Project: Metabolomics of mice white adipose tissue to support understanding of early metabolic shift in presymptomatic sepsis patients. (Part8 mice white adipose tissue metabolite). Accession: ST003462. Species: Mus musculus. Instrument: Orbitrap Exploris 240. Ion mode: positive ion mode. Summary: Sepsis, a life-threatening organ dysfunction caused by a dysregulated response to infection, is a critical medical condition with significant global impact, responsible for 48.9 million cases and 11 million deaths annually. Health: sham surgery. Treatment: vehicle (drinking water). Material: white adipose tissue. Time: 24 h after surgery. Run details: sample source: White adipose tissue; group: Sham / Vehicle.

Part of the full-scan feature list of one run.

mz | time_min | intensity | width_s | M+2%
134.959 | 8.75 | 9.3e4 | 23 | -
310.236 | 8.75 | 7.4e4 | 3 | -
212.201 | 8.76 | 5.2e5 | 3 | -
279.204 | 8.76 | 3.6e5 | 3 | -
98.984 | 8.76 | 3.6e5 | 5 | -
163.075 | 8.76 | 3.5e5 | 3 | -
211.109 | 8.76 | 3.1e5 | 6 | -
353.266 | 8.76 | 3.1e5 | 59 | -
159.117 | 8.76 | 1.7e5 | 3 | -
332.292 | 8.76 | 1.7e5 | 3 | -
343.154 | 8.76 | 1.4e5 | 3 | -
553.408 | 8.76 | 1.3e5 | 42 | -
239.200 | 8.76 | 1.3e5 | 3 | -
161.096 | 8.77 | 5.3e5 | 4 | -
177.127 | 8.77 | 3.6e5 | 6 | -
275.222 | 8.77 | 2.2e5 | 59 | -
193.122 | 8.77 | 2.0e5 | 3 | -
331.284 | 8.77 | 2.0e5 | 57 | -
474.354 | 8.80 | 4.8e5 | 5 | -
107.587 | 8.80 | 4.4e5 | 4 | -
603.213 | 8.80 | 2.1e5 | 5 | -
868.656 | 8.81 | 7.7e5 | 3 | -
513.244 | 8.81 | 7.6e5 | 3 | -
581.232 | 8.81 | 7.5e5 | 5 | -
878.547 | 8.81 | 6.4e5 | 3 | -
846.610 | 8.81 | 6.4e5 | 3 | -
646.436 | 8.81 | 4.9e5 | 3 | -
394.303 | 8.81 | 4.8e5 | 4 | -
499.264 | 8.81 | 4.4e5 | 3 | -
613.169 | 8.81 | 4.2e5 | 5 | -
503.290 | 8.81 | 4.0e5 | 5 | -
91.736 | 8.81 | 3.8e5 | 3 | -
341.277 | 8.81 | 3.7e5 | 3 | -
497.272 | 8.81 | 3.7e5 | 5 | -
426.322 | 8.81 | 3.3e5 | 3 | -
119.959 | 8.81 | 3.2e5 | 5 | -
635.151 | 8.81 | 3.0e5 | 5 | -
427.327 | 8.81 | 2.7e5 | 3 | -
535.226 | 8.81 | 2.6e5 | 3 | -
267.172 | 8.82 | 8.1e5 | 4 | -
413.320 | 8.82 | 8.1e5 | 3 | -
839.641 | 8.82 | 7.0e5 | 3 | -
316.321 | 8.82 | 6.7e5 | 3 | -
457.357 | 8.82 | 4.8e5 | 4 | -
902.536 | 8.82 | 4.0e5 | 3 | -
414.323 | 8.82 | 3.9e5 | 3 | -
530.283 | 8.82 | 3.2e5 | 3 | -
681.997 | 8.82 | 3.0e5 | 7 | -
179.064 | 8.82 | 2.6e5 | 6 | -
282.884 | 8.82 | 2.3e5 | 8 | -
271.238 | 8.83 | 2.8e5 | 5 | -
349.258 | 8.84 | 7.3e5 | 5 | -
782.570 | 8.84 | 4.9e5 | 10 | -
387.214 | 8.85 | 7.1e5 | 3 | -
392.283 | 8.85 | 1.7e5 | 3 | -
380.301 | 8.86 | 2.9e5 | 3 | -
351.099 | 8.86 | 2.8e5 | 3 | -
310.201 | 8.86 | 2.7e5 | 3 | -
239.070 | 8.86 | 2.3e5 | 3 | -
344.186 | 8.86 | 2.0e5 | 3 | -
277.237 | 8.86 | 1.7e5 | 3 | -
328.215 | 8.86 | 1.7e5 | 3 | -
195.102 | 8.87 | 6.0e5 | 3 | -
265.216 | 8.87 | 4.9e5 | 4 | -
248.258 | 8.87 | 4.9e5 | 3 | -
332.292 | 8.87 | 3.3e5 | 7 | -
177.091 | 8.87 | 2.2e5 | 3 | -
207.174 | 8.87 | 1.6e5 | 22 | -
175.090 | 8.87 | 9.0e4 | 3 | -
223.097 | 8.88 | 4.5e5 | 3 | -
226.141 | 8.88 | 1.2e5 | 12 | -
537.536 | 8.88 | 7.3e4 | 5 | -
269.248 | 8.89 | 5.7e5 | 5 | -
683.294 | 8.89 | 2.0e5 | 12 | -
341.305 | 8.89 | 9.8e4 | 10 | -
654.259 | 8.89 | 9.6e4 | 9 | -
119.085 | 8.89 | 7.3e4 | 6 | -
360.324 | 8.90 | 4.5e5 | 13 | -
381.297 | 8.90 | 3.0e5 | 12 | -
309.119 | 8.90 | 2.5e5 | 4 | -
115.039 | 8.90 | 1.6e5 | 15 | -
326.146 | 8.90 | 1.3e5 | 3 | -
565.567 | 8.90 | 8.9e4 | 8 | -
251.128 | 8.92 | 2.9e5 | 4 | -
374.326 | 8.92 | 1.4e5 | 3 | -
407.183 | 8.92 | 1.3e5 | 3 | -
239.200 | 8.92 | 8.2e4 | 4 | -
183.138 | 8.92 | 8.2e4 | 5 | -
197.154 | 8.92 | 7.7e4 | 8 | -
383.204 | 8.93 | 7.7e5 | 3 | -
129.055 | 8.93 | 6.5e5 | 3 | -
203.128 | 8.93 | 4.0e5 | 5 | -
281.173 | 8.93 | 3.8e5 | 3 | -
378.249 | 8.93 | 3.0e5 | 4 | -
143.070 | 8.93 | 2.9e5 | 8 | -
115.075 | 8.93 | 1.3e5 | 12 | -
213.185 | 8.93 | 1.2e5 | 10 | -
158.096 | 8.93 | 9.2e4 | 11 | -
248.900 | 8.93 | 9.0e4 | 11 | -
225.148 | 8.93 | 8.8e4 | 6 | -
